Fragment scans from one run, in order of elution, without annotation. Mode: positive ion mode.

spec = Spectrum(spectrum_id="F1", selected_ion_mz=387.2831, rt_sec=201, peaks={
    97.058: 42,
    98.061: 15,
    99.084: 7,
    105.066: 31,
    109.065: 42,
    112.108: 10,
    121.060: 16,
    253.195: 10,
    261.997: 13,
    271.215: 25,
    289.053: 6,
    311.037: 15,
    370.837: 16,
    387.280: 100
})

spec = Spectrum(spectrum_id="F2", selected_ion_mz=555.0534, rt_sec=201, peaks={
    97.002: 87,
    125.003: 89,
    132.062: 100,
    152.014: 45,
    277.046: 44,
    293.070: 37,
    307.961: 34,
    309.932: 32,
    318.064: 30,
    323.053: 50,
    338.191: 38,
    368.037: 84,
    396.045: 62,
    555.047: 56
})

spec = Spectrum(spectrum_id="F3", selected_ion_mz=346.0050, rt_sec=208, peaks={
    97.073: 14,
    98.074: 7,
    99.939: 7,
    101.978: 5,
    112.097: 45,
    113.103: 6,
    113.960: 5,
    133.987: 5,
    171.029: 5,
    172.034: 5,
    258.031: 12,
    260.014: 5,
    302.018: 100,
    303.056: 7
})

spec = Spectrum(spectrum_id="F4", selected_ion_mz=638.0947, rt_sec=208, peaks={
    111.090: 3,
    114.047: 5,
    132.063: 18,
    133.068: 3,
    153.012: 3,
    288.888: 2,
    292.976: 2,
    293.100: 100,
    294.101: 14,
    295.104: 3,
    346.031: 2,
    347.020: 10,
    348.023: 3,
    519.401: 3
})

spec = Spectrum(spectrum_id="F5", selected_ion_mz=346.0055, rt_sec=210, peaks={
    95.054: 17,
    97.070: 39,
    98.071: 9,
    99.084: 15,
    100.091: 15,
    110.977: 7,
    111.090: 32,
    112.095: 80,
    113.100: 24,
    258.023: 33,
    259.027: 8,
    302.014: 100,
    303.015: 45,
    346.009: 12
})

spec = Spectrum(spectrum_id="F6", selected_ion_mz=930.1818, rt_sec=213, peaks={
    287.842: 17,
    293.098: 100,
    293.989: 12,
    294.104: 21,
    348.016: 20,
    456.254: 13,
    501.969: 17,
    637.036: 14,
    638.077: 38,
    639.080: 49,
    641.105: 56,
    643.127: 16,
    698.073: 14,
    906.507: 14
})

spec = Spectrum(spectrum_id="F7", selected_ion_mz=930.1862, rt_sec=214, peaks={
    293.086: 8,
    294.103: 45,
    347.013: 34,
    349.010: 28,
    350.088: 14,
    419.697: 17,
    617.368: 32,
    638.080: 36,
    639.093: 100,
    639.376: 5,
    640.083: 45,
    641.091: 93,
    670.954: 21
})

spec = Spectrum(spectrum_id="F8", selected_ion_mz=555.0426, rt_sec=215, peaks={
    98.995: 26,
    103.051: 26,
    124.023: 27,
    156.027: 23,
    273.025: 25,
    293.092: 100,
    324.055: 31,
    324.154: 22,
    345.975: 21,
    368.048: 71,
    372.189: 21,
    376.104: 23,
    396.036: 38,
    501.983: 20
})

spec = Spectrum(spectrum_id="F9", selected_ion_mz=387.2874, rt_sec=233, peaks={
    97.064: 18,
    101.991: 9,
    105.071: 18,
    109.059: 36,
    110.061: 11,
    121.106: 10,
    129.048: 10,
    271.197: 10,
    282.257: 11,
    289.203: 17,
    300.849: 13,
    300.969: 12,
    302.003: 12,
    387.287: 100
})

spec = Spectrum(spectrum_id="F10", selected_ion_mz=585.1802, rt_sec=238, peaks={
    102.080: 4,
    114.054: 4,
    132.065: 13,
    293.099: 100,
    294.106: 10,
    295.082: 3,
    367.984: 3,
    389.929: 4,
    498.892: 2
})

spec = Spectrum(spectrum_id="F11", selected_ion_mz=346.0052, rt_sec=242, peaks={
    95.055: 6,
    97.074: 28,
    99.091: 10,
    107.066: 6,
    111.090: 14,
    112.098: 85,
    113.110: 12,
    114.970: 8,
    189.047: 8,
    258.026: 24,
    259.016: 8,
    275.044: 8,
    302.019: 100,
    303.024: 16
})

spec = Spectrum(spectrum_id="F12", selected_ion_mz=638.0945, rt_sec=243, peaks={
    114.042: 3,
    132.061: 13,
    172.038: 2,
    231.002: 2,
    293.097: 100,
    294.101: 12,
    295.100: 2,
    344.151: 2,
    347.015: 13,
    375.177: 2,
    560.043: 2
})

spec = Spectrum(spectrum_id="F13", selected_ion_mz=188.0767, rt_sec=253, peaks={
    89.043: 15,
    90.032: 19,
    102.052: 28,
    115.057: 100,
    116.052: 24,
    117.058: 18,
    118.053: 9,
    119.048: 19,
    146.060: 16
})

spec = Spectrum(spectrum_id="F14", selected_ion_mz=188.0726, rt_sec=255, peaks={
    89.034: 28,
    91.044: 31,
    98.058: 46,
    102.057: 69,
    114.051: 26,
    115.049: 100,
    116.054: 19,
    117.052: 88,
    118.058: 82,
    119.060: 61,
    127.092: 32,
    142.060: 25,
    146.052: 25,
    161.958: 11
})

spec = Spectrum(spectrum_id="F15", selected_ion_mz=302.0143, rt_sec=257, peaks={
    99.009: 73,
    99.088: 65,
    102.097: 100,
    108.096: 56,
    109.065: 32,
    117.059: 52,
    123.111: 56,
    241.183: 8
})

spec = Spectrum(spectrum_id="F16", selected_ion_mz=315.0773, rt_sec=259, peaks={
    121.060: 3,
    123.020: 4,
    218.008: 1,
    269.749: 4,
    271.043: 5,
    289.065: 4,
    315.082: 100
})

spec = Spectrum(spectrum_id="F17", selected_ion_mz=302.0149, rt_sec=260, peaks={
    97.071: 14,
    101.989: 4,
    102.088: 100,
    104.068: 6,
    118.071: 16,
    145.050: 15,
    147.181: 10,
    198.872: 8
})

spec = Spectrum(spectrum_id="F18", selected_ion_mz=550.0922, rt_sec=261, peaks={
    112.133: 16,
    127.974: 13,
    146.065: 47,
    155.030: 27,
    258.032: 24,
    302.020: 77,
    303.026: 17,
    346.006: 100,
    347.021: 35,
    347.163: 22,
    389.992: 24,
    471.963: 13,
    504.760: 16,
    526.931: 18
})

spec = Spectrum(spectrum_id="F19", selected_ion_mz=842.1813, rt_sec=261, peaks={
    161.062: 23,
    293.103: 100,
    294.160: 25,
    295.125: 12,
    329.013: 16,
    347.025: 28,
    348.020: 17,
    489.015: 16,
    503.993: 14,
    639.107: 34,
    640.076: 14,
    641.115: 16,
    649.069: 11,
    778.949: 13
})

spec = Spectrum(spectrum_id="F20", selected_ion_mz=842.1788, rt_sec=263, peaks={
    160.049: 11,
    293.100: 100,
    294.101: 21,
    305.022: 12,
    347.014: 13,
    492.945: 10,
    554.117: 9,
    555.028: 12,
    638.088: 13,
    639.126: 10,
    640.112: 12,
    641.103: 10,
    718.048: 8,
    839.871: 10
})

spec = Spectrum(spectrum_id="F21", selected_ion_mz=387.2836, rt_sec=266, peaks={
    97.074: 53,
    105.068: 53,
    106.059: 51,
    109.072: 100,
    126.083: 71,
    146.058: 85,
    271.211: 78,
    288.762: 27,
    289.215: 69,
    290.973: 29,
    337.014: 73,
    342.001: 33,
    377.066: 40,
    385.459: 60
})

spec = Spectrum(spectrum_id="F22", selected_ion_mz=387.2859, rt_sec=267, peaks={
    98.063: 10,
    100.076: 22,
    109.073: 23,
    110.078: 21,
    116.056: 26,
    126.079: 14,
    132.068: 20,
    146.051: 14,
    219.179: 17,
    253.036: 4,
    271.199: 28,
    272.193: 12,
    289.217: 25,
    387.285: 100
})

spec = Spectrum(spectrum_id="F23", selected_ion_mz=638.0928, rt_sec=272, peaks={
    132.070: 14,
    161.064: 4,
    201.007: 5,
    292.945: 3,
    293.096: 100,
    294.099: 10,
    296.105: 3,
    303.018: 3,
    345.018: 3,
    346.013: 5,
    347.022: 8,
    347.325: 3,
    349.097: 3,
    604.299: 4
})

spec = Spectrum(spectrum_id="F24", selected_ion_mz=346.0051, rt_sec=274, peaks={
    97.080: 14,
    99.945: 10,
    111.097: 11,
    112.097: 98,
    113.104: 6,
    113.965: 6,
    114.952: 13,
    115.973: 6,
    131.966: 7,
    154.009: 7,
    199.020: 6,
    258.027: 27,
    302.017: 100,
    303.025: 14
})

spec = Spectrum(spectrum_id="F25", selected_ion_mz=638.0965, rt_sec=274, peaks={
    114.055: 6,
    132.061: 22,
    287.937: 2,
    293.093: 100,
    294.100: 18,
    295.061: 2,
    305.048: 2,
    335.320: 3,
    337.053: 3,
    346.005: 2,
    347.020: 7,
    416.480: 3,
    419.829: 3,
    598.774: 2
})

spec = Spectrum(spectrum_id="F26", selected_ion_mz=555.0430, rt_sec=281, peaks={
    108.067: 29,
    125.006: 73,
    140.997: 32,
    152.025: 38,
    263.103: 27,
    277.032: 48,
    293.084: 53,
    313.143: 28,
    324.063: 100,
    326.051: 25,
    366.029: 26,
    368.044: 54,
    396.042: 75,
    454.968: 26
})

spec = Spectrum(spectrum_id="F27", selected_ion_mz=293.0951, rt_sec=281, peaks={
    96.036: 3,
    101.043: 3,
    102.051: 19,
    114.056: 36,
    114.956: 4,
    115.051: 6,
    132.065: 100,
    133.068: 5,
    160.059: 70,
    161.078: 3,
    162.067: 3,
    291.231: 3,
    293.093: 60
})

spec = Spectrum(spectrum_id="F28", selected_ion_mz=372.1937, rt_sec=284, peaks={
    82.875: 2,
    105.063: 10,
    111.036: 8,
    119.076: 4,
    141.988: 4,
    292.948: 6,
    299.129: 7,
    310.995: 1,
    312.032: 2,
    354.187: 12,
    355.021: 3,
    370.240: 2,
    372.198: 100
})

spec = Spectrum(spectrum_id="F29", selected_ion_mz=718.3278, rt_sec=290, peaks={
    103.064: 8,
    144.079: 8,
    293.086: 14,
    315.071: 8,
    318.183: 7,
    332.926: 8,
    367.187: 7,
    403.178: 9,
    544.252: 12,
    547.283: 8,
    554.268: 9,
    555.238: 8,
    572.273: 30,
    718.337: 100
})

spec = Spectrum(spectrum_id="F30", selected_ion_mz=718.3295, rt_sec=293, peaks={
    130.055: 4,
    293.097: 6,
    302.117: 4,
    315.079: 9,
    340.091: 5,
    371.990: 4,
    555.216: 7,
    572.269: 22,
    572.435: 5,
    573.246: 4,
    630.821: 4,
    700.291: 6,
    702.330: 6,
    718.331: 100
})

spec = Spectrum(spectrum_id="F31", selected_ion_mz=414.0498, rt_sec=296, peaks={
    107.086: 25,
    112.055: 29,
    125.001: 31,
    126.003: 19,
    127.005: 27,
    138.009: 33,
    281.069: 18,
    285.017: 100,
    287.016: 30,
    288.050: 20,
    293.024: 35,
    322.017: 27,
    324.046: 23,
    370.118: 25
})

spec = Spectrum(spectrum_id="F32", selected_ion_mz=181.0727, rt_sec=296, peaks={
    97.965: 67,
    113.964: 70,
    124.047: 100,
    125.053: 27
})

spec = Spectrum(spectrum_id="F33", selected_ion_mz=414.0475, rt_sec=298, peaks={
    100.013: 16,
    101.993: 18,
    112.032: 34,
    125.001: 100,
    126.003: 82,
    127.013: 22,
    142.985: 20,
    152.047: 17,
    277.034: 17,
    283.020: 22,
    285.000: 47,
    298.910: 15,
    345.116: 21,
    414.048: 95
})

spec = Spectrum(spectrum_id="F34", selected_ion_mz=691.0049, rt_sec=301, peaks={
    98.079: 23,
    113.103: 43,
    284.028: 26,
    302.014: 24,
    317.072: 24,
    346.008: 38,
    348.006: 22,
    415.023: 24,
    498.039: 26,
    603.035: 100,
    604.065: 31,
    630.015: 22,
    647.035: 73,
    648.023: 26
})

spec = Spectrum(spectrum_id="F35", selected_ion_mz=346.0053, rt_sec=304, peaks={
    87.955: 9,
    97.064: 14,
    98.080: 15,
    99.084: 11,
    111.091: 24,
    112.096: 50,
    112.940: 9,
    113.101: 15,
    114.119: 9,
    134.953: 8,
    258.021: 27,
    302.023: 100,
    303.021: 38,
    346.004: 15
})

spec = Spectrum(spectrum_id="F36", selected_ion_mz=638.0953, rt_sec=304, peaks={
    102.047: 8,
    132.068: 16,
    134.068: 4,
    160.059: 5,
    162.073: 2,
    293.097: 100,
    294.109: 11,
    295.093: 3,
    315.080: 3,
    345.022: 3,
    345.996: 3,
    347.025: 5,
    348.021: 6,
    349.015: 3
})

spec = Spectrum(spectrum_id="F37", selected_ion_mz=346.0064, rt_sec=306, peaks={
    96.955: 9,
    97.064: 31,
    111.089: 16,
    112.094: 69,
    113.106: 18,
    115.974: 17,
    258.036: 41,
    259.042: 17,
    302.021: 100,
    303.024: 20,
    304.017: 11,
    305.019: 11,
    344.192: 11,
    346.010: 23
})

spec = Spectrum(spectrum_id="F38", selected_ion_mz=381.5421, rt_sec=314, peaks={
    145.095: 16,
    156.115: 16,
    266.120: 16,
    296.062: 21,
    299.172: 19,
    322.361: 14,
    324.184: 15,
    325.203: 17,
    339.979: 17,
    348.012: 22,
    349.254: 25,
    354.183: 18,
    357.721: 100,
    358.218: 20
})

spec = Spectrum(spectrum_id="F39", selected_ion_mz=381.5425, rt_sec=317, peaks={
    101.072: 11,
    102.048: 14,
    158.081: 12,
    295.244: 13,
    301.994: 17,
    311.141: 12,
    316.101: 18,
    341.188: 12,
    341.687: 17,
    343.173: 16,
    347.011: 25,
    357.721: 100,
    358.230: 59,
    358.820: 15
})

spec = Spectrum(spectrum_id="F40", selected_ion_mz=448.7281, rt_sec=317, peaks={
    101.083: 66,
    119.088: 53,
    147.073: 57,
    249.128: 57,
    296.130: 100,
    341.985: 63,
    360.721: 65,
    367.223: 63,
    404.211: 51,
    409.236: 73,
    423.704: 53,
    424.843: 73,
    426.238: 81,
    431.129: 51
})

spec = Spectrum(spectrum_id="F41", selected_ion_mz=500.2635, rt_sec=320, peaks={
    109.058: 59,
    115.054: 50,
    284.139: 52,
    322.672: 100,
    336.155: 80,
    340.972: 66,
    346.012: 57,
    364.090: 50,
    371.220: 65,
    372.193: 53,
    373.954: 60,
    403.208: 51,
    428.006: 55,
    492.256: 78
})

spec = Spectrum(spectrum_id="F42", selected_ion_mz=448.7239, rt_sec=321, peaks={
    110.066: 36,
    111.042: 38,
    112.084: 33,
    126.010: 40,
    289.060: 44,
    296.134: 100,
    346.200: 44,
    353.141: 33,
    374.205: 41,
    387.286: 66,
    409.246: 71,
    410.371: 35,
    427.266: 37,
    437.160: 42
})

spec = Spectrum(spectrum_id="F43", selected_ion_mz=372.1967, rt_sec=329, peaks={
    120.983: 27,
    121.098: 100,
    123.081: 27,
    236.005: 30,
    282.070: 29,
    317.184: 21,
    327.193: 31,
    329.953: 22,
    352.355: 30,
    352.878: 31,
    354.212: 30,
    355.181: 69,
    369.176: 29,
    370.401: 23
})

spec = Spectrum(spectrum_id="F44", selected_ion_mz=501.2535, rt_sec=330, peaks={
    103.049: 69,
    109.075: 60,
    122.054: 84,
    130.061: 71,
    231.085: 78,
    266.138: 69,
    288.101: 71,
    314.693: 79,
    335.020: 73,
    337.161: 100,
    391.146: 59,
    409.204: 62,
    410.016: 66,
    428.723: 70
})

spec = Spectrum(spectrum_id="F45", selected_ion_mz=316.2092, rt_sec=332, peaks={
    95.085: 2,
    101.018: 2,
    102.089: 73,
    103.094: 7,
    115.032: 2,
    123.119: 7,
    126.028: 2,
    128.105: 2,
    316.213: 100
})

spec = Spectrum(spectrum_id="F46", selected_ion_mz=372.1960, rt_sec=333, peaks={
    93.064: 6,
    97.019: 6,
    121.093: 5,
    122.097: 7,
    123.076: 12,
    135.112: 6,
    158.046: 6,
    281.020: 5,
    293.248: 5,
    304.020: 4,
    311.020: 7,
    355.016: 6,
    355.214: 6,
    372.200: 100
})

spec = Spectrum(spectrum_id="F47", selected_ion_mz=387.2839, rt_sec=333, peaks={
    97.065: 75,
    101.052: 19,
    111.035: 20,
    112.090: 19,
    271.216: 26,
    280.140: 16,
    289.031: 15,
    290.207: 20,
    311.021: 16,
    320.051: 19,
    341.011: 22,
    354.064: 16,
    369.238: 16,
    387.288: 100
})

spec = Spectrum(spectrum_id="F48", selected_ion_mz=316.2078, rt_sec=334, peaks={
    91.045: 2,
    93.064: 2,
    102.089: 83,
    103.089: 4,
    105.035: 2,
    106.076: 2,
    115.035: 3,
    119.085: 2,
    123.116: 8,
    316.211: 100
})

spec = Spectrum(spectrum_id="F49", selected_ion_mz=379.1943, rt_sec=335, peaks={
    99.094: 34,
    103.051: 100,
    116.067: 63,
    120.082: 75,
    121.089: 28,
    134.082: 25,
    170.066: 24,
    279.912: 27,
    302.204: 25,
    325.254: 26,
    328.682: 44,
    349.175: 34,
    370.179: 39,
    375.258: 24
})

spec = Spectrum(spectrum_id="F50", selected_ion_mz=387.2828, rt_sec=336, peaks={
    95.075: 14,
    97.060: 29,
    110.995: 19,
    111.087: 15,
    119.892: 15,
    121.099: 30,
    144.023: 16,
    289.223: 22,
    340.032: 24,
    346.005: 17,
    347.004: 15,
    370.053: 16,
    385.410: 18,
    387.283: 100
})

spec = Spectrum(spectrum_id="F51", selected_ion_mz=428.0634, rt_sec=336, peaks={
    98.985: 47,
    107.053: 87,
    119.028: 41,
    125.006: 81,
    126.008: 68,
    272.961: 53,
    282.039: 51,
    293.028: 44,
    295.097: 46,
    318.062: 53,
    384.075: 100,
    387.279: 55,
    426.236: 51,
    428.057: 65
})

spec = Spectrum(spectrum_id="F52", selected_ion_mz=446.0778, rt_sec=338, peaks={
    99.000: 22,
    110.068: 15,
    125.001: 35,
    126.004: 37,
    306.060: 43,
    317.044: 20,
    338.084: 100,
    340.044: 17,
    346.023: 15,
    350.081: 18,
    352.046: 26,
    372.097: 19,
    384.070: 37,
    385.089: 17
})

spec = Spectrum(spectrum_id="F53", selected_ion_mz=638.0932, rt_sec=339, peaks={
    86.053: 3,
    99.085: 2,
    132.064: 11,
    160.055: 3,
    161.081: 3,
    276.156: 2,
    293.099: 100,
    294.105: 14,
    347.001: 4,
    369.005: 3,
    538.046: 2,
    558.439: 2,
    614.293: 2,
    636.300: 2
})

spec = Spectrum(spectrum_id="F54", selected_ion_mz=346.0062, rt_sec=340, peaks={
    97.069: 19,
    99.087: 15,
    107.042: 8,
    111.087: 13,
    112.095: 98,
    113.109: 18,
    113.987: 12,
    114.963: 12,
    258.028: 50,
    259.025: 19,
    302.022: 100,
    303.021: 9,
    328.193: 8,
    332.156: 8
})

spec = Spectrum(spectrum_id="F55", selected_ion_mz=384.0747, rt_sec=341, peaks={
    102.060: 26,
    144.034: 25,
    151.023: 26,
    260.048: 26,
    279.244: 26,
    288.039: 30,
    302.020: 41,
    303.017: 36,
    324.010: 36,
    339.959: 24,
    347.007: 100,
    349.030: 24,
    351.682: 27,
    360.201: 39
})

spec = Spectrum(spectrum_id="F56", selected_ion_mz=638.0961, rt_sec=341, peaks={
    107.053: 3,
    114.054: 5,
    125.066: 3,
    132.061: 15,
    247.091: 3,
    255.952: 6,
    276.158: 4,
    293.099: 100,
    294.100: 16,
    295.108: 5,
    347.024: 7,
    349.001: 3,
    367.988: 3,
    611.060: 3
})

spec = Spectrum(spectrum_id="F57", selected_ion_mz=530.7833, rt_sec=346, peaks={
    86.883: 66,
    98.093: 57,
    99.088: 46,
    111.107: 72,
    112.080: 59,
    120.078: 63,
    210.229: 46,
    262.156: 48,
    381.740: 45,
    404.202: 67,
    408.242: 45,
    486.245: 45,
    503.799: 50,
    522.288: 100
})

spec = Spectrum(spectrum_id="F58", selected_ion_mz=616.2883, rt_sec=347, peaks={
    115.079: 45,
    117.064: 40,
    120.082: 100,
    269.105: 45,
    294.153: 47,
    331.049: 75,
    353.203: 41,
    396.054: 40,
    397.142: 48,
    429.128: 55,
    467.231: 49,
    478.272: 46,
    535.467: 42,
    549.385: 46
})

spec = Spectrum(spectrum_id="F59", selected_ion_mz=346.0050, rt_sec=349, peaks={
    97.072: 18,
    99.087: 9,
    109.948: 6,
    111.096: 7,
    112.099: 36,
    113.094: 7,
    117.005: 7,
    125.957: 6,
    187.953: 6,
    258.033: 10,
    302.017: 100,
    303.020: 10,
    344.238: 11,
    346.010: 23
})

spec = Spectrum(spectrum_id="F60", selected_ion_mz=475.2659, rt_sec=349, peaks={
    110.058: 10,
    112.074: 10,
    115.095: 9,
    281.157: 6,
    357.719: 100,
    358.221: 45,
    358.741: 8,
    367.051: 6,
    410.239: 7,
    413.903: 17,
    414.217: 8,
    415.226: 15,
    424.068: 6,
    459.261: 7
})

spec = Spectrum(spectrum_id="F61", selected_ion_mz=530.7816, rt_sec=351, peaks={
    120.078: 56,
    240.135: 56,
    260.029: 67,
    332.172: 54,
    345.997: 66,
    380.178: 59,
    397.153: 65,
    401.947: 54,
    409.231: 65,
    422.239: 56,
    452.730: 100,
    515.265: 63,
    522.276: 57,
    528.453: 57
})

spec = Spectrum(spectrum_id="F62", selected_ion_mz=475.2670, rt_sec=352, peaks={
    112.083: 12,
    142.089: 7,
    282.174: 11,
    288.201: 7,
    357.724: 100,
    358.237: 17,
    358.711: 7,
    359.228: 8,
    411.224: 14,
    413.907: 18,
    414.242: 12,
    415.246: 12,
    428.234: 8,
    459.261: 8
})

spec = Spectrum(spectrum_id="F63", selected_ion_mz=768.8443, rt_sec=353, peaks={
    120.081: 73,
    315.088: 47,
    331.108: 45,
    354.171: 48,
    371.111: 46,
    382.139: 42,
    442.151: 46,
    445.250: 80,
    460.175: 72,
    575.278: 74,
    645.332: 100,
    675.804: 48,
    758.442: 50,
    759.423: 45
})

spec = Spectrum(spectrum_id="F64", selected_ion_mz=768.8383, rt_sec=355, peaks={
    116.063: 43,
    120.086: 57,
    293.091: 72,
    347.008: 47,
    388.227: 44,
    411.192: 55,
    445.245: 100,
    446.249: 60,
    460.148: 87,
    514.258: 46,
    574.306: 79,
    645.320: 87,
    646.340: 49,
    675.814: 48
})

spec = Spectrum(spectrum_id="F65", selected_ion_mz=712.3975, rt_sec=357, peaks={
    293.107: 30,
    294.162: 29,
    311.164: 24,
    313.029: 23,
    346.022: 38,
    354.034: 23,
    358.199: 24,
    393.962: 27,
    419.208: 26,
    428.048: 26,
    494.246: 23,
    669.968: 27,
    679.437: 22,
    712.391: 100
})

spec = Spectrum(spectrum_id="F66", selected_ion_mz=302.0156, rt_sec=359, peaks={
    93.061: 31,
    97.009: 52,
    99.078: 53,
    100.032: 51,
    103.056: 78,
    110.076: 27,
    111.140: 30,
    120.078: 98,
    130.062: 52,
    133.970: 45,
    139.110: 45,
    281.068: 34,
    285.154: 100,
    300.173: 53
})

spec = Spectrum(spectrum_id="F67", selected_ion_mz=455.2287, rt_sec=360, peaks={
    103.042: 60,
    110.065: 100,
    119.077: 21,
    121.087: 29,
    257.067: 35,
    285.126: 87,
    295.243: 17,
    331.181: 34,
    349.150: 20,
    371.231: 43,
    395.352: 34,
    415.347: 21,
    433.037: 17,
    453.248: 32
})

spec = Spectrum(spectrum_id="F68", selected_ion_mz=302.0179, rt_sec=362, peaks={
    92.941: 9,
    96.037: 35,
    103.052: 100,
    119.982: 8,
    153.122: 38,
    254.141: 15,
    254.729: 13,
    265.840: 10
})

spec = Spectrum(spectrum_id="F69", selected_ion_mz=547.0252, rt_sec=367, peaks={
    110.070: 100,
    127.075: 37,
    255.159: 38,
    262.123: 52,
    281.170: 57,
    283.136: 43,
    299.170: 50,
    367.223: 58,
    394.230: 52,
    396.231: 52,
    412.271: 84,
    413.282: 36,
    419.232: 39,
    421.166: 36
})

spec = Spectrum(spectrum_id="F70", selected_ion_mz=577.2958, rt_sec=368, peaks={
    110.070: 100,
    310.150: 64,
    315.086: 90,
    360.664: 61,
    419.266: 62,
    443.756: 72,
    446.246: 63,
    466.239: 52,
    499.277: 56,
    502.753: 54,
    504.737: 54,
    540.827: 56,
    555.310: 62,
    555.996: 53
})

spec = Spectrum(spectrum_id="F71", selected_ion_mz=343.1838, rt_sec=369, peaks={
    97.072: 30,
    97.950: 24,
    109.076: 27,
    110.080: 37,
    111.087: 42,
    112.097: 100,
    116.949: 28,
    123.111: 37,
    132.944: 30,
    138.050: 43,
    155.988: 25,
    298.028: 31,
    302.011: 55,
    341.015: 31
})

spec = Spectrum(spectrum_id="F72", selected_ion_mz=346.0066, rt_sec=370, peaks={
    97.075: 24,
    99.087: 8,
    111.086: 9,
    112.097: 54,
    116.979: 8,
    129.004: 5,
    156.977: 5,
    158.003: 5,
    258.033: 27,
    290.020: 4,
    302.016: 100,
    304.021: 5,
    344.227: 11,
    346.007: 17
})

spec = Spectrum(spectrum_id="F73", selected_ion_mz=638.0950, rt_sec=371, peaks={
    97.073: 4,
    110.063: 7,
    122.067: 4,
    132.066: 22,
    160.060: 7,
    293.100: 100,
    294.103: 15,
    295.093: 6,
    347.035: 8,
    464.194: 4,
    499.739: 4,
    542.362: 4,
    542.787: 7,
    606.011: 4
})

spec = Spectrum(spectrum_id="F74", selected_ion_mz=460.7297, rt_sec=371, peaks={
    103.043: 39,
    111.021: 14,
    112.099: 17,
    120.078: 52,
    263.142: 100,
    302.015: 47,
    346.008: 77,
    347.018: 26,
    347.202: 14,
    350.186: 16,
    351.174: 16,
    355.286: 15,
    391.158: 15,
    443.279: 14
})

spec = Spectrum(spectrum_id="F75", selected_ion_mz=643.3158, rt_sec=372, peaks={
    110.070: 100,
    111.074: 16,
    120.075: 29,
    272.174: 21,
    294.145: 21,
    305.154: 18,
    337.186: 16,
    346.011: 30,
    357.188: 23,
    373.188: 18,
    401.202: 44,
    562.266: 18,
    580.278: 29,
    581.270: 18
})

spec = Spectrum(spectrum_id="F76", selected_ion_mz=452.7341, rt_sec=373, peaks={
    98.055: 18,
    103.052: 12,
    112.084: 33,
    120.078: 30,
    254.142: 7,
    263.136: 100,
    312.661: 18,
    322.169: 7,
    350.170: 26,
    351.168: 7,
    358.159: 8,
    370.193: 14,
    389.173: 7,
    408.233: 22
})

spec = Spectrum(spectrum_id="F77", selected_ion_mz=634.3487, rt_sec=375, peaks={
    110.067: 34,
    120.075: 20,
    132.076: 12,
    293.100: 100,
    345.991: 24,
    347.058: 11,
    466.310: 16,
    542.297: 77,
    542.797: 51,
    543.284: 26,
    558.322: 13,
    570.928: 12,
    606.817: 13,
    634.352: 13
})

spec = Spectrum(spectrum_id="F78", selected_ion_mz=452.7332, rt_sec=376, peaks={
    103.051: 9,
    112.086: 11,
    120.081: 27,
    263.140: 100,
    264.146: 12,
    274.142: 7,
    299.168: 11,
    312.662: 6,
    313.166: 8,
    321.657: 7,
    347.701: 11,
    350.171: 8,
    361.189: 6,
    408.230: 23
})

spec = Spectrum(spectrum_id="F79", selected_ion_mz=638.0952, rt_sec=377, peaks={
    114.054: 6,
    115.056: 3,
    120.082: 3,
    132.062: 14,
    134.064: 3,
    292.165: 2,
    293.096: 100,
    294.099: 13,
    295.084: 5,
    302.127: 2,
    303.027: 3,
    346.016: 4,
    347.017: 6,
    542.292: 5
})

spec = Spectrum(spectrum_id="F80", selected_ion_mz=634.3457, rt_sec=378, peaks={
    114.053: 15,
    293.101: 100,
    315.084: 9,
    419.256: 9,
    422.850: 9,
    428.068: 13,
    456.143: 9,
    462.752: 9,
    497.942: 11,
    533.293: 15,
    542.306: 26,
    542.799: 27,
    542.931: 10,
    558.359: 9
})

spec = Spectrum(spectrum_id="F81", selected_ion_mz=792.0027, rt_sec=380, peaks={
    110.069: 100,
    111.078: 35,
    115.079: 20,
    263.141: 26,
    311.129: 26,
    315.065: 18,
    315.147: 16,
    350.140: 20,
    395.176: 16,
    459.217: 16,
    464.206: 19,
    527.741: 18,
    577.254: 20,
    577.752: 22
})

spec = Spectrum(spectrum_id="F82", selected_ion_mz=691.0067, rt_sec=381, peaks={
    112.081: 36,
    113.070: 34,
    262.138: 30,
    312.148: 36,
    324.171: 28,
    346.012: 48,
    347.015: 30,
    481.281: 32,
    535.009: 32,
    573.016: 73,
    603.020: 100,
    604.033: 42,
    647.063: 52,
    691.000: 34
})

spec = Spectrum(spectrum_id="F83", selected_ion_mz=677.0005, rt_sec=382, peaks={
    110.067: 78,
    263.129: 44,
    293.102: 59,
    299.173: 100,
    310.125: 39,
    331.052: 86,
    366.248: 43,
    367.233: 39,
    384.263: 76,
    385.283: 35,
    394.232: 37,
    422.194: 37,
    464.237: 44,
    670.685: 35
})

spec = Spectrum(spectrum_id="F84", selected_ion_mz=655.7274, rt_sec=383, peaks={
    110.067: 100,
    264.122: 14,
    268.135: 12,
    293.087: 19,
    315.072: 14,
    352.133: 14,
    365.236: 15,
    458.246: 14,
    464.224: 12,
    488.222: 14,
    528.231: 13,
    539.586: 13,
    552.966: 16,
    577.782: 12
})

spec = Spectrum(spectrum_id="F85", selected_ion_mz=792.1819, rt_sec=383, peaks={
    110.070: 100,
    112.089: 19,
    263.133: 39,
    293.083: 17,
    311.140: 27,
    346.000: 24,
    355.172: 25,
    414.187: 19,
    421.183: 26,
    502.246: 16,
    577.250: 24,
    594.357: 18,
    640.326: 21,
    660.286: 17
})

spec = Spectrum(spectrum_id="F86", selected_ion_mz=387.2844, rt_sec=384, peaks={
    105.073: 18,
    109.062: 100,
    135.042: 23,
    155.002: 29,
    271.199: 61,
    273.211: 18,
    283.194: 15,
    289.235: 34,
    290.800: 12,
    303.017: 19,
    320.335: 26,
    330.170: 17,
    346.011: 40,
    355.003: 30
})

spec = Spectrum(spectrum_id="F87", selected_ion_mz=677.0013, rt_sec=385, peaks={
    110.072: 100,
    132.068: 33,
    282.184: 37,
    293.099: 49,
    299.170: 84,
    314.992: 33,
    331.054: 54,
    341.192: 34,
    352.128: 39,
    394.250: 36,
    412.247: 63,
    417.155: 36,
    549.208: 30,
    671.632: 42
})

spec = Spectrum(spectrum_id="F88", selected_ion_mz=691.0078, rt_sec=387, peaks={
    102.054: 72,
    110.070: 93,
    273.118: 61,
    293.103: 58,
    327.162: 57,
    342.015: 56,
    342.149: 56,
    346.016: 74,
    449.220: 56,
    525.610: 57,
    550.795: 76,
    580.268: 63,
    647.023: 100,
    679.346: 62
})

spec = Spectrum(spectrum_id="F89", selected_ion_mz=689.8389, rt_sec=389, peaks={
    110.073: 96,
    115.080: 24,
    127.049: 34,
    129.099: 43,
    322.179: 56,
    340.159: 25,
    384.165: 25,
    458.236: 25,
    500.782: 42,
    506.258: 31,
    541.792: 30,
    580.265: 100,
    647.035: 32,
    679.329: 49
})

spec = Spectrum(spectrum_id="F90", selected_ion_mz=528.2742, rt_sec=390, peaks={
    86.092: 13,
    102.040: 19,
    110.071: 100,
    135.111: 13,
    274.125: 14,
    346.007: 18,
    399.179: 29,
    399.676: 13,
    403.137: 13,
    406.206: 15,
    437.224: 38,
    441.727: 16,
    481.987: 15,
    510.249: 17
})

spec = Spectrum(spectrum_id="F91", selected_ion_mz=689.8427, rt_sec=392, peaks={
    101.071: 11,
    110.068: 100,
    127.048: 19,
    322.192: 12,
    402.156: 12,
    449.215: 14,
    500.776: 18,
    505.768: 15,
    514.771: 17,
    550.278: 16,
    580.269: 36,
    615.309: 14,
    647.017: 24,
    679.332: 15
})

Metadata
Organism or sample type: Homo sapiens
Instrument: micrOTOF-Q II
Study: Study on the metabolomics and lipidomics approach of cells infected by SARS-CoV-2 virus
MassIVE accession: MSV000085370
